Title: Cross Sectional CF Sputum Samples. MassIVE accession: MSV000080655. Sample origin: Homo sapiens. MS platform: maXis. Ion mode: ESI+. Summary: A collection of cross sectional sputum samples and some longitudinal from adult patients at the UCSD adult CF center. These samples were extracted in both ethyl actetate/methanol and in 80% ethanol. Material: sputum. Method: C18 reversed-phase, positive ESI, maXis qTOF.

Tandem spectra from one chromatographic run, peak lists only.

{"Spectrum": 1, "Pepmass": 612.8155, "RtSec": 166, "mz": [155.0831,612.8105,127.0869,213.1201,466.2874,487.2587,603.8072,584.8104,476.7365,82.0377,588.2689,468.2930,603.3300,397.2151,382.1913,506.7492,156.0844,282.1588,457.7534,585.8029,203.1080,204.0809], "rel": [999,643,494,413,399,354,230,216,214,204,192,183,183,173,171,171,164,161,161,161,159,159]}

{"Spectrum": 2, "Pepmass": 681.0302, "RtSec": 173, "mz": [155.0812,127.0859,252.1309,167.1199,679.3055,615.3616,366.1381,382.2105,534.7806,138.0541,245.1114,440.2227,246.1177,390.2073,538.0634,244.1342,349.1852,365.1650,380.2427,601.8218,126.0551,323.1722], "rel": [999,526,447,217,185,168,151,151,151,147,147,141,136,136,134,130,128,128,124,124,121,121]}

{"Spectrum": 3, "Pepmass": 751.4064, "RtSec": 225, "mz": [187.1078,288.1597,607.8303,155.0885,609.2818,649.3410,289.1888,620.8080,331.6827,86.0964,171.1107,555.9394,188.1439,188.1110,286.1698,749.3712,742.4304,314.2063,564.2288,658.3687,383.2139,704.3098], "rel": [999,248,163,161,153,153,143,143,139,136,136,130,124,118,118,116,114,112,112,110,108,108]}

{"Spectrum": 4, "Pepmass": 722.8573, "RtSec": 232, "mz": [229.1548,355.1636,583.3039,584.3120,666.2891,511.2415,646.3046,463.2043,213.1578,229.0021,363.1769,635.1641,86.0963,357.2043,539.2471,193.0948,700.3368,557.7542,703.0223,247.1320,258.1109,260.8936], "rel": [999,148,125,106,99,89,89,87,86,80,76,76,74,73,73,72,72,70,70,69,69,69]}

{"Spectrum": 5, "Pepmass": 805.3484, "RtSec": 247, "mz": [805.3552,279.1361,415.2401,129.0705,623.2875,619.2682,305.1449,509.2397,369.1573,676.9010,370.1349,136.0761,510.1957,369.1305,457.2348,677.3976,212.1516,372.0657,578.0681,301.1853,707.7172,769.5312], "rel": [999,175,106,96,93,92,87,87,86,86,85,83,83,82,82,79,77,77,77,76,75,75]}

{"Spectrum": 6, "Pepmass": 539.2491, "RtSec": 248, "mz": [263.1401,120.0816,264.1422,121.0835,249.1244,166.0829,232.1145,102.0563,215.1402,469.2444,231.1108,233.1161,373.2630,159.0925,189.1023,198.1329,481.2265,252.1768,252.8212,313.0011,136.0737,380.2391], "rel": [999,477,356,290,219,205,166,158,149,147,145,145,145,134,130,128,128,126,126,124,121,121]}

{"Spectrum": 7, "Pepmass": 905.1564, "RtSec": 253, "mz": [234.1064,147.0760,701.3472,229.1529,665.3592,779.4510,583.3062,430.2285,702.3531,648.8247,715.3590,159.0924,607.8243,658.8842,275.0975,558.3984,431.2354,743.4029,794.4230,86.1001,614.8296,558.8107], "rel": [999,332,317,265,252,232,221,206,193,185,183,178,178,178,173,173,167,162,162,160,160,157]}

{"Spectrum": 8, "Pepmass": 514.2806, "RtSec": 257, "mz": [312.1551,86.0971,254.1562,302.1641,407.2187,197.1302,230.1979,171.1183,168.0507,129.1027,110.0217,335.8807,379.2533,306.2009,195.1126,408.2249,456.9236,84.0811,173.1274,401.2257,316.1454,432.0275], "rel": [999,966,782,727,695,597,467,434,418,380,375,375,369,364,353,348,342,337,331,331,326,326]}

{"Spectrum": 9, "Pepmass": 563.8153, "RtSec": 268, "mz": [312.1540,86.0972,302.1668,397.2415,351.7055,237.1304,379.2320,197.1274,155.1157,173.1291,225.1196,98.9534,400.2451,135.0021,407.2246,331.1868,120.0776,235.9735,102.0161,211.1063,420.7276,422.9364], "rel": [999,929,684,580,510,477,448,435,394,373,340,332,332,328,328,315,307,307,290,270,270,270]}

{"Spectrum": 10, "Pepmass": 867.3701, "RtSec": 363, "mz": [453.1662,454.1720,455.1650], "rel": [999,319,127]}

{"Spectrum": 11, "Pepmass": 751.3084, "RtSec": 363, "mz": [437.1933,438.1961,439.1892,337.1103,288.0798,437.1254,113.0048,145.1047,215.1024,437.2728,362.2159,275.1229,344.9366,164.7942,173.0927,370.0897,83.0617,332.1284,298.9263,335.2222,371.0119,425.4261], "rel": [999,455,118,90,83,81,76,76,72,71,69,67,67,65,63,62,60,60,59,59,59,59]}

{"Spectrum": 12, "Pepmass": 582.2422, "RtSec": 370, "mz": [437.1950,438.1992,439.2015,348.1226,387.1466,478.3175,171.1185,337.0954,548.1721,401.3476,185.0159,130.1046,436.9506,443.2271,321.1777,211.0457,379.0459,427.8196,317.1964,414.9171,459.2004,135.0021], "rel": [999,554,157,128,106,106,105,101,101,96,93,92,92,92,90,88,87,83,80,80,80,77]}

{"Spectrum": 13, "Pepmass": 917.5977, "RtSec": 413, "mz": [482.2572,339.2848,438.2957,439.3020,481.3089,462.3007,480.3080,359.0145,334.9709,483.3435,104.1114,723.2056,266.2772,311.0555,339.3218,505.2414,483.2701,545.3506,340.2932,371.1611,642.2535,536.2391], "rel": [999,557,491,307,307,303,287,270,266,266,250,246,242,237,237,237,233,225,221,221,221,217]}

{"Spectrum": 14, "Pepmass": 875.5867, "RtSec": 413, "mz": [438.2983,266.2841,439.2966,421.2879,809.5720,439.3476,441.3330,789.3379,264.2633,365.2829,610.5240,155.0093,570.8447,482.2652,568.3444,256.2621,184.0680,507.3974,265.0557,773.1028,829.9859,150.0551], "rel": [999,158,135,109,82,80,78,78,76,72,72,71,71,70,70,69,67,66,65,65,65,64]}

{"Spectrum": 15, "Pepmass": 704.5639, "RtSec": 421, "mz": [184.0741,261.1475,384.1210,690.3253,346.9810,650.9932,135.0044,265.2627,363.2567,573.1216,175.0518,227.0990,590.2565,155.1231,305.8638,614.2919,657.2263,157.0777,494.2381,571.2054,104.1088,155.0068], "rel": [999,135,115,115,102,100,93,93,93,93,90,90,89,87,87,87,87,85,85,84,82,82]}

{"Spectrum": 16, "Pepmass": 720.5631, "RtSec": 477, "mz": [184.0733,185.0726,577.5125,109.1001,84.9126,140.0631,141.1450,186.0791,214.0046,666.4885,153.1242,328.2559,401.2579,203.1788,69.9082,256.8225,362.1703,547.4695,126.0016,361.2704,551.5143,185.1051], "rel": [999,156,112,107,82,66,65,62,62,62,61,61,58,57,55,54,54,53,52,52,52,51]}

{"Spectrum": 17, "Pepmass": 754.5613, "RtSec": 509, "mz": [184.0725,361.2697,338.2753,362.2713,613.5630,337.2759,392.2894,615.5804,611.6042,330.2795,752.5409,308.9904,144.8940,752.5909,754.5692,725.5918,363.2875,695.4520,186.0719,308.3163,485.2839,99.0820], "rel": [999,290,240,222,197,161,153,151,136,123,118,108,107,107,107,105,99,93,87,87,87,85]}

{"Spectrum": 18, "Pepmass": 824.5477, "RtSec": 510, "mz": [184.0715,120.9719,176.0677,184.0221,146.9953,264.2698,756.5578,418.9112,486.2760,523.9048,762.5529,820.5676,94.0137,821.6197,134.0223,820.7700,185.0765,630.6039,448.0148,551.5096,239.9108,570.2369], "rel": [999,156,154,152,150,141,141,137,134,132,132,132,130,128,126,126,124,124,117,117,115,115]}

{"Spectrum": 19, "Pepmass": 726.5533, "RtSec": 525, "mz": [666.4816,542.4905,184.0749,339.2873,146.9809,543.4929,667.4856,361.2728,337.2746,726.5576,364.2569,186.0787,669.4512,164.0268,520.4885,585.5287,362.2764,177.1648,99.0820,157.0977,392.2933,668.4787], "rel": [999,768,474,436,343,305,280,254,246,216,212,209,190,163,150,150,148,146,138,138,136,136]}

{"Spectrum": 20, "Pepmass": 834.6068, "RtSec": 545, "mz": [184.0735,146.9828,577.5241,185.0840,199.1444,398.2755,651.5462,768.5799,773.5261,198.2365,284.0018,603.5159,229.9843,508.8676,212.9766,363.2724,745.4752,317.0375,387.2847,121.0967,348.1786,576.4968], "rel": [999,265,247,182,172,165,161,161,158,154,151,151,149,147,142,142,142,137,137,133,133,133]}

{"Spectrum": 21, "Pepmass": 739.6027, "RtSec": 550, "mz": [184.0724,381.2961,559.4761,185.0787,551.5024,146.9816,537.4828,735.5673,186.0768,153.1243,379.3094,551.5474,683.4667,118.0168,385.2230,736.4709,195.1530,362.2652,86.0983,377.3530,549.4905,139.0651], "rel": [999,182,146,135,109,100,98,98,95,81,81,74,74,72,71,70,69,69,67,67,67,65]}

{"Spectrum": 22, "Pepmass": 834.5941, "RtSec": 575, "mz": [492.4762,184.0732,236.2359,264.2717,493.4729,816.5922,146.9843,834.5906,510.4911,651.5280,745.4675,653.5462,775.5930,95.0517,339.2856,224.2326,233.1698,768.6041,776.5787,817.5954,314.2827,147.9847], "rel": [999,932,589,370,319,319,250,229,212,208,185,177,166,164,164,154,154,152,150,150,148,144]}

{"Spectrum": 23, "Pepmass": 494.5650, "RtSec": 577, "mz": [494.5681,363.1660,492.5408,221.1029,155.0143,232.0659,462.7772,307.1169,166.0828,271.1587,406.4214,162.0496,184.8976,116.1133,190.0684,392.1655,441.2162,184.0734,152.0193,353.6935,242.2845,450.2141], "rel": [999,217,148,135,131,130,130,122,117,113,111,110,110,106,106,106,104,100,95,93,90,90]}

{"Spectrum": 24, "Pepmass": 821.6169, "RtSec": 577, "mz": [184.0730,761.5496,818.6104,146.9809,762.5396,760.5349,756.5316,615.5708,322.9330,759.5409,185.0781,266.2480,763.5512,163.1751,764.5699,705.5028,205.1074,689.2555,819.5710,339.2962,258.1591,695.4590], "rel": [999,408,248,244,234,222,164,154,150,148,137,137,133,129,129,125,123,121,121,119,117,117]}

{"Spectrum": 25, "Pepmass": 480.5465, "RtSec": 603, "mz": [480.5474,85.1033,256.3025,451.1384,476.6671,184.8895,191.1801,229.2673,90.9760,266.9492,140.9610,226.2224,166.0957,407.4321,266.1249,417.4602,196.8702,256.0873,348.3824,419.2696,109.1022,311.1784], "rel": [999,155,113,86,86,81,80,78,74,73,72,71,70,68,67,67,66,66,66,66,65,65]}

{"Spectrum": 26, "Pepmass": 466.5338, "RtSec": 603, "mz": [466.5396,213.0113,221.1621,89.0598,134.9976,265.1043,106.0652,133.0847,147.0147,181.0706,105.0725,417.3627,149.0269,160.0718,240.9188,214.2477,268.3053,183.0823,177.1148,181.1000,464.3073,193.0841], "rel": [999,249,239,233,214,214,207,204,204,188,185,185,172,169,169,166,163,160,153,140,140,137]}

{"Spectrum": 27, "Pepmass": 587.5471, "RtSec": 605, "mz": [587.5486,441.2984,167.0501,250.8779,151.0088,206.8935,442.2985,132.9200,244.8471,216.9248,422.9900,272.9622,348.8947,182.0912,511.2469,135.0022,240.8818,153.1317,170.0697,282.2690,208.9574,266.8551], "rel": [999,452,340,228,219,210,194,191,188,185,185,179,173,167,167,155,152,146,146,146,143,143]}

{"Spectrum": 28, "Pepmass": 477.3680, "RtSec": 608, "mz": [256.2689,385.2211,90.9950,233.1151,184.8857,437.3377,186.1860,193.0897,228.2587,160.0442,229.1772,291.0806,226.9556,239.0497,337.0520,125.0908,135.0046,421.0056,163.0763,207.1940,419.9784,223.0613], "rel": [999,459,391,391,385,385,379,360,360,354,354,354,348,348,348,335,335,335,323,323,323,316]}

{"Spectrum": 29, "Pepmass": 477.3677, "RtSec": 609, "mz": [104.0055,256.2643,85.1015,441.2876,155.1878,242.2878,110.0950,137.0076,257.2704,253.2545,246.9608,187.1176,121.1055,134.0178,158.9672,403.2420,88.0795,157.1104,228.2332,148.9420,135.0092,244.2659], "rel": [999,915,789,778,768,736,704,683,683,662,652,641,620,620,620,620,610,599,599,589,579,558]}

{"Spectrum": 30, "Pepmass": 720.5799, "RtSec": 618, "mz": [184.0740,185.0752,331.2228,86.1018,561.5212,720.5876,195.0638,310.8309,93.0332,81.0700,277.8044,135.1221,164.0141,577.6132,98.9830,173.0779,511.3360,90.9778,111.1234,343.1847,577.5176,361.2658], "rel": [999,184,149,131,110,101,100,92,90,88,88,87,82,81,78,77,77,75,75,75,75,73]}
